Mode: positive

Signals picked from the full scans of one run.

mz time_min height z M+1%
401.290 15.92 2.8e1 - -
688.668 15.92 2.6e1 - -
627.573 15.92 2.2e1 - -
429.333 15.92 1.7e1 - -
635.628 15.93 3.5e1 - -
496.495 15.93 3.1e1 - -
647.630 15.93 3.1e1 - -
561.512 15.93 3.1e1 - -
839.501 15.93 3.0e1 - -
158.967 15.93 2.0e1 - -
614.578 15.94 3.1e1 - -
631.601 15.94 2.6e1 - -
623.630 15.94 2.4e1 - -
659.640 15.94 2.3e1 - -
245.888 15.94 1.8e1 - -
571.595 15.94 1.7e1 - -
335.281 15.94 1.2e1 - -
562.536 15.95 4.6e1 - -
624.643 15.95 3.7e1 - -
603.565 15.95 3.7e1 - -
138.985 15.95 1.5e1 - -
636.649 15.96 4.6e1 1 60
141.963 15.96 3.4e1 - -
186.986 15.96 3.0e1 - -
339.358 15.96 2.5e1 - -
704.721 15.96 2.3e1 - -
523.377 15.96 2.0e1 - -
525.527 15.96 1.9e1 - -
170.100 15.96 1.2e1 - -
124.097 15.96 1.1e1 - -
648.650 15.97 4.7e1 - -
243.893 15.97 4.1e1 - -
690.693 15.97 3.0e1 - -
546.509 15.97 2.8e1 - -
532.494 15.97 2.5e1 - -
241.889 15.97 1.8e1 - -
140.964 15.97 1.5e1 - -
678.696 15.97 3.5e1 - -
182.194 15.97 2.6e1 - -
558.504 15.97 2.1e1 - -
383.320 15.97 1.9e1 - -
663.476 15.97 1.6e1 - -
728.703 15.97 1.6e1 - -
105.959 15.97 1.0e1 - -
596.621 15.98 4.9e1 1 54
646.635 15.98 4.5e1 - -
605.589 15.98 4.2e1 - -
937.592 15.98 2.8e1 - -
684.654 15.98 2.5e1 - -
559.502 15.98 2.2e1 - -
445.316 15.98 2.0e1 - -
715.204 15.98 1.8e1 1 44
660.640 15.99 4.9e1 - -
588.553 15.99 4.4e1 - -
339.354 15.99 2.1e1 - -
539.543 16.00 3.0e1 - -
470.490 16.00 1.4e1 - -
522.515 16.01 3.6e1 - -
686.667 16.01 3.2e1 - -
141.988 16.01 2.8e1 - -
535.511 16.01 2.5e1 - -
680.706 16.01 2.4e1 - -
217.111 16.01 1.5e1 - -
408.342 16.01 1.1e1 - -
512.524 16.02 3.9e1 - -
556.586 16.02 3.0e1 - -
700.671 16.02 2.4e1 - -
706.722 16.02 2.1e1 - -
497.490 16.02 1.8e1 - -
102.096 16.02 1.7e1 - -
690.683 16.02 3.8e1 - -
649.651 16.02 3.4e1 - -
652.683 16.02 3.2e1 1 57
575.541 16.02 3.0e1 - -
399.311 16.02 1.7e1 - -
685.633 16.02 1.4e1 - -
630.605 16.03 4.6e1 - -
367.290 16.03 4.5e1 - -
644.620 16.03 3.7e1 - -
146.983 16.03 3.6e1 - -
577.558 16.03 3.6e1 - -
619.612 16.03 3.5e1 - -
633.620 16.03 3.3e1 - -
642.596 16.03 2.7e1 - -
339.347 16.03 2.5e1 - -
702.700 16.03 2.5e1 - -
549.530 16.03 2.5e1 - -
709.522 16.03 1.4e1 - -
553.556 16.04 4.6e1 - -
629.579 16.04 2.7e1 - -
586.540 16.04 2.2e1 - -
313.239 16.04 2.0e1 - -
273.174 16.04 1.7e1 - -
938.612 16.04 1.6e1 - -
517.439 16.04 1.4e1 - -
577.405 16.04 1.2e1 - -
591.570 16.05 3.7e1 - -
839.507 16.05 2.3e1 - -
429.327 16.05 2.0e1 - -
407.349 16.05 1.8e1 - -
